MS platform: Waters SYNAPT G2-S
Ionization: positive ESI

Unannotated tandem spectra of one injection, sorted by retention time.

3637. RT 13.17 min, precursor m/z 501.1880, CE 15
<peaks>
199.0700 : 99
218.2014 : 64
233.0891 : 69
239.0834 : 59
258.1104 : 95
293.8973 : 64
315.0367 : 98
326.1304 : 56
334.2953 : 73
359.2011 : 103
370.7636 : 55
393.7350 : 69
408.9059 : 112
424.7437 : 60
429.6507 : 122
432.1803 : 62
432.6595 : 74
469.1573 : 100
483.1790 : 120
484.4109 : 56
498.9280 : 58
501.1883 : 999
</peaks>

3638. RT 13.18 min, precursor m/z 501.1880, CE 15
<peaks>
117.0694 : 123
120.8500 : 68
144.0771 : 67
154.0933 : 59
184.1084 : 71
190.0887 : 125
228.8441 : 68
237.1053 : 159
314.9997 : 105
318.1292 : 68
363.0927 : 61
368.1468 : 83
404.1785 : 79
412.8645 : 62
450.6693 : 61
453.0971 : 64
465.1698 : 108
478.5122 : 71
483.1919 : 61
484.2696 : 68
490.9224 : 68
501.1867 : 999
</peaks>

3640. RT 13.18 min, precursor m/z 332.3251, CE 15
<peaks>
58.0637 : 6
62.9268 : 8
73.9885 : 9
83.0830 : 6
91.0533 : 172
92.0590 : 7
95.9755 : 9
98.0684 : 13
129.9356 : 12
130.9944 : 7
132.0041 : 8
154.0857 : 10
165.0403 : 10
182.0767 : 9
196.0386 : 7
240.2638 : 477
241.2679 : 89
242.2728 : 8
256.1357 : 7
265.2202 : 6
325.7406 : 17
332.3250 : 999
</peaks>

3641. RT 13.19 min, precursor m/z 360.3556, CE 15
<peaks>
58.0646 : 21
65.0372 : 24
86.9146 : 40
91.0530 : 132
92.0577 : 34
113.0331 : 38
119.0832 : 35
119.0881 : 19
163.0733 : 24
223.1008 : 42
226.1034 : 21
236.0784 : 22
242.9181 : 16
268.2941 : 364
269.2975 : 158
270.1138 : 20
318.0682 : 16
323.9025 : 17
324.9757 : 20
330.8347 : 32
336.1392 : 16
360.3558 : 999
</peaks>

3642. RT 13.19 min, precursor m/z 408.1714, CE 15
<peaks>
93.0692 : 266
119.0832 : 221
121.0611 : 108
134.0946 : 107
135.0765 : 448
136.0727 : 110
149.9369 : 443
162.0888 : 146
164.1027 : 162
180.0970 : 450
180.1046 : 268
180.1283 : 121
181.1022 : 160
190.0805 : 331
190.0884 : 104
208.0930 : 999
236.0851 : 110
253.1064 : 113
253.1115 : 240
285.0849 : 142
286.0591 : 137
380.1439 : 114
</peaks>

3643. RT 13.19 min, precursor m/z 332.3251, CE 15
<peaks>
58.0646 : 9
91.0524 : 143
92.0573 : 28
98.0600 : 7
124.0755 : 5
150.8109 : 5
240.2639 : 489
240.7648 : 10
241.2676 : 92
242.8249 : 5
263.7540 : 5
278.8820 : 6
308.9482 : 5
314.6881 : 9
332.3250 : 999
</peaks>

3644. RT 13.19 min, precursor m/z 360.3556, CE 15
<peaks>
67.0537 : 18
91.0530 : 221
93.0423 : 41
95.0852 : 15
120.0817 : 16
150.0844 : 17
153.0862 : 26
157.1022 : 16
177.0729 : 16
177.0961 : 24
196.0924 : 16
201.0371 : 17
224.0878 : 19
242.9352 : 16
267.9519 : 16
268.2942 : 500
269.2989 : 242
282.8338 : 55
302.8502 : 16
315.1283 : 32
320.2013 : 34
360.3557 : 999
</peaks>

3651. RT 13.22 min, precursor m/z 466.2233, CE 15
<peaks>
98.8891 : 325
113.8615 : 506
129.1026 : 343
147.0487 : 656
152.0723 : 431
154.0848 : 431
161.0578 : 306
198.0258 : 356
219.2706 : 319
246.8028 : 468
251.9279 : 325
253.1118 : 325
278.9822 : 400
292.7762 : 412
305.1850 : 556
376.8746 : 337
401.9597 : 362
411.7141 : 487
425.1187 : 468
428.9612 : 406
454.5401 : 999
454.6870 : 381
</peaks>

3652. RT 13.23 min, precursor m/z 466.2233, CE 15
<peaks>
105.0668 : 465
107.0479 : 643
132.0797 : 485
148.0355 : 336
162.0910 : 326
178.1057 : 396
215.1470 : 326
232.1690 : 317
266.0984 : 772
266.8084 : 326
269.0551 : 415
284.0851 : 356
314.1144 : 811
318.1381 : 356
346.1069 : 465
354.0838 : 445
373.1329 : 999
389.1616 : 455
390.1619 : 574
426.3910 : 574
458.9844 : 465
466.2248 : 969
</peaks>

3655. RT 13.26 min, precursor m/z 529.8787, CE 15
<peaks>
54.0615 : 515
98.8919 : 447
101.0680 : 681
105.9700 : 923
171.0408 : 568
171.1096 : 477
199.2379 : 484
258.8855 : 447
266.2572 : 583
266.7597 : 477
269.2562 : 681
298.1221 : 484
304.1597 : 583
323.8913 : 484
361.1390 : 459
378.1569 : 530
402.6660 : 492
408.3470 : 651
445.8292 : 999
455.4951 : 628
496.1495 : 522
515.0944 : 855
</peaks>

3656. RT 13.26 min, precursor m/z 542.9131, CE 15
<peaks>
105.0665 : 259
147.1899 : 221
154.0840 : 999
199.0679 : 270
213.0617 : 221
245.9080 : 216
321.0837 : 216
341.2416 : 292
361.0810 : 351
366.1152 : 216
389.0890 : 297
401.1587 : 221
427.8459 : 508
446.6776 : 324
449.4434 : 227
451.4936 : 243
469.1558 : 238
484.1357 : 302
500.7051 : 302
502.1949 : 464
526.1853 : 221
527.8906 : 361
</peaks>

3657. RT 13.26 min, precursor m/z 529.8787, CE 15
<peaks>
154.1946 : 489
244.1273 : 670
260.1277 : 521
270.1262 : 733
288.8849 : 531
297.1266 : 553
305.1552 : 531
332.1539 : 457
378.1551 : 470
384.1642 : 584
393.3582 : 500
400.2741 : 457
401.8350 : 553
415.6903 : 436
419.1507 : 531
433.1642 : 829
454.5066 : 999
464.2030 : 691
471.8595 : 457
471.8704 : 606
472.8429 : 861
474.1581 : 935
</peaks>

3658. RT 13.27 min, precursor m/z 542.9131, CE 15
<peaks>
154.0826 : 954
169.9910 : 500
173.0763 : 754
183.0811 : 999
237.0858 : 472
246.0751 : 454
300.9048 : 400
308.0835 : 363
310.2471 : 354
320.0397 : 436
332.1481 : 527
333.1764 : 400
342.7958 : 563
359.1562 : 490
377.1624 : 354
382.2093 : 390
391.1379 : 826
399.8493 : 472
427.8530 : 372
486.6930 : 363
529.3710 : 432
529.8868 : 646
</peaks>

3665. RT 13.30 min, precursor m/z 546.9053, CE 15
<peaks>
93.0516 : 432
118.0783 : 515
119.0816 : 440
158.9525 : 507
175.0714 : 634
224.9447 : 477
255.0243 : 619
268.0951 : 432
280.2322 : 447
288.1330 : 447
315.1292 : 920
317.1245 : 462
330.2506 : 500
333.1355 : 474
358.3805 : 626
374.1273 : 477
455.1474 : 455
480.6786 : 693
487.8476 : 999
529.8777 : 798
531.6541 : 597
541.0021 : 552
</peaks>

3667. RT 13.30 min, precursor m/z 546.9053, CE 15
<peaks>
157.0604 : 358
172.8751 : 533
210.0900 : 351
232.0557 : 378
260.1262 : 351
288.1188 : 999
333.1367 : 351
352.0774 : 547
378.1566 : 374
393.6724 : 439
414.4790 : 378
423.1699 : 351
465.1905 : 607
471.6787 : 500
480.1756 : 446
489.1979 : 405
499.2005 : 371
515.2039 : 398
529.1808 : 481
530.8737 : 487
531.2993 : 378
543.2190 : 526
</peaks>

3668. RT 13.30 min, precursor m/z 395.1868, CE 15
<peaks>
91.0568 : 316
95.0454 : 306
125.0767 : 398
157.0979 : 265
160.0775 : 316
226.2455 : 275
252.9444 : 489
263.1001 : 285
266.9512 : 387
268.9152 : 999
271.0233 : 296
276.0949 : 683
277.1309 : 785
281.1769 : 275
296.8626 : 285
314.9194 : 323
338.8176 : 449
343.1193 : 479
368.2050 : 326
378.1607 : 489
381.1443 : 500
381.3084 : 408
</peaks>

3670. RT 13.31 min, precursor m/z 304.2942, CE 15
<peaks>
61.9961 : 25
86.0411 : 17
91.0530 : 246
92.0482 : 36
92.0565 : 49
104.0230 : 21
110.0801 : 17
136.9593 : 20
138.0142 : 15
152.1060 : 19
153.9112 : 16
166.0864 : 14
187.9925 : 25
202.0489 : 18
208.9033 : 21
212.2337 : 573
213.2395 : 47
240.9968 : 19
249.8051 : 38
269.7600 : 17
274.1677 : 21
304.2940 : 999
</peaks>

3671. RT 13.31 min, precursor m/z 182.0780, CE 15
<peaks>
54.9709 : 342
55.9134 : 233
79.0664 : 274
81.0709 : 419
106.0623 : 885
106.1217 : 435
122.8534 : 264
135.0857 : 730
150.0337 : 528
154.0758 : 999
154.0811 : 682
165.9637 : 295
166.9763 : 248
179.7821 : 497
</peaks>

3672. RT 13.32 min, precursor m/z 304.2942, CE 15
<peaks>
91.0531 : 329
92.0548 : 15
92.0580 : 16
96.0430 : 14
142.0824 : 19
161.0932 : 18
167.1223 : 18
175.0717 : 12
188.0977 : 23
189.0867 : 11
202.0991 : 17
211.1058 : 16
212.2333 : 826
213.2354 : 51
213.2425 : 30
218.1086 : 18
222.9322 : 17
223.9478 : 18
231.1365 : 33
272.0929 : 14
293.1354 : 12
304.2938 : 999
</peaks>

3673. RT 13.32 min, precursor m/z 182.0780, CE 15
<peaks>
83.0856 : 885
84.0427 : 454
96.0651 : 477
106.0580 : 477
110.0820 : 999
133.0733 : 568
137.0591 : 636
147.9618 : 590
154.0842 : 636
168.0446 : 704
</peaks>

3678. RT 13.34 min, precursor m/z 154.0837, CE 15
<peaks>
56.0031 : 476
62.9618 : 344
74.0040 : 116
74.0080 : 500
83.1019 : 349
87.0273 : 395
89.0969 : 407
92.1026 : 581
112.8676 : 395
134.8447 : 337
144.0954 : 256
145.9135 : 999
154.0815 : 244
</peaks>

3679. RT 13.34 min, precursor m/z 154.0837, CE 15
<peaks>
81.6683 : 666
87.4637 : 333
124.5839 : 999
</peaks>

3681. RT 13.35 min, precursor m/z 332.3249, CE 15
<peaks>
59.0157 : 6
63.0486 : 6
71.0741 : 8
78.9570 : 6
91.0528 : 199
92.0548 : 8
97.1326 : 7
101.1406 : 9
104.9973 : 6
108.0806 : 5
112.9085 : 7
177.9249 : 6
179.1223 : 9
182.0752 : 6
234.1112 : 7
240.2640 : 526
241.2684 : 69
273.2333 : 5
284.1993 : 5
294.6926 : 6
329.7490 : 7
332.3255 : 999
</peaks>

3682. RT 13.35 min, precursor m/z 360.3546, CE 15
<peaks>
91.0526 : 155
100.1102 : 33
149.0906 : 29
150.0898 : 29
154.0819 : 19
162.0218 : 22
163.0722 : 36
169.0955 : 49
226.0983 : 22
239.0339 : 40
248.0686 : 32
258.0738 : 20
259.0543 : 30
261.1223 : 58
268.2953 : 440
269.2980 : 149
291.2006 : 21
302.0750 : 26
324.6870 : 29
327.1204 : 20
342.1180 : 29
360.3565 : 999
</peaks>

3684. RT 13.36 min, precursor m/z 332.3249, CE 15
<peaks>
58.0649 : 7
91.0530 : 193
92.0552 : 20
96.0793 : 5
104.0473 : 5
119.0833 : 12
143.0736 : 7
215.1405 : 7
235.9884 : 6
240.2641 : 415
240.2846 : 13
241.2664 : 119
242.2724 : 6
252.0641 : 6
282.0778 : 6
332.3247 : 999
</peaks>

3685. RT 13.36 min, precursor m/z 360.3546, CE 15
<peaks>
91.0533 : 221
92.0585 : 24
93.0700 : 46
115.0533 : 21
142.0267 : 45
153.0874 : 37
160.1107 : 22
163.0725 : 66
172.0951 : 18
197.2086 : 54
206.1509 : 39
208.0948 : 23
220.9096 : 21
267.2098 : 25
268.2951 : 599
269.2917 : 25
269.2989 : 34
295.8133 : 21
307.1622 : 16
312.9747 : 17
319.0943 : 23
360.3553 : 999
</peaks>

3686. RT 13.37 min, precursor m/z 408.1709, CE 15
<peaks>
91.0523 : 135
93.0700 : 124
117.0687 : 149
135.0782 : 421
135.0831 : 127
137.0948 : 141
140.1072 : 194
149.0595 : 169
152.1047 : 305
162.0889 : 182
180.0992 : 999
207.1129 : 186
208.0937 : 559
225.1190 : 196
226.1048 : 206
240.0615 : 145
253.1127 : 396
254.0925 : 214
286.0687 : 182
314.0662 : 184
355.1237 : 186
356.1199 : 135
</peaks>

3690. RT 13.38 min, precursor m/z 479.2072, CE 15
<peaks>
78.9112 : 492
189.0897 : 351
198.0207 : 428
204.0914 : 492
206.1127 : 363
217.0823 : 487
228.0678 : 616
234.1088 : 577
248.9773 : 502
251.1381 : 479
265.1224 : 343
279.1253 : 777
279.1320 : 719
290.0964 : 457
293.1338 : 428
307.1227 : 999
309.3255 : 522
313.7966 : 398
371.4457 : 403
385.2661 : 343
398.2083 : 860
445.1678 : 353
</peaks>

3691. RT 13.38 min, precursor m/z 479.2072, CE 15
<peaks>
147.0788 : 195
166.0966 : 330
173.0569 : 281
175.0704 : 435
189.0867 : 999
216.0986 : 468
217.0787 : 292
218.0848 : 195
234.1077 : 696
262.0989 : 203
262.1236 : 484
279.1294 : 582
300.1633 : 199
307.1232 : 781
308.2200 : 248
324.1461 : 195
359.1538 : 240
398.0513 : 224
421.6706 : 216
427.1464 : 269
436.8071 : 460
444.1807 : 209
</peaks>

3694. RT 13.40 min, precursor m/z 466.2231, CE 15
<peaks>
70.0976 : 999
93.9979 : 338
108.0800 : 220
115.9218 : 211
143.0718 : 252
180.0968 : 338
214.8992 : 666
235.0274 : 239
239.8806 : 333
251.9230 : 301
262.9003 : 320
268.0055 : 220
290.3599 : 320
292.0325 : 414
303.2664 : 279
335.3220 : 225
337.8358 : 324
352.0653 : 270
360.1168 : 234
376.8717 : 225
437.7209 : 211
456.7082 : 216
</peaks>
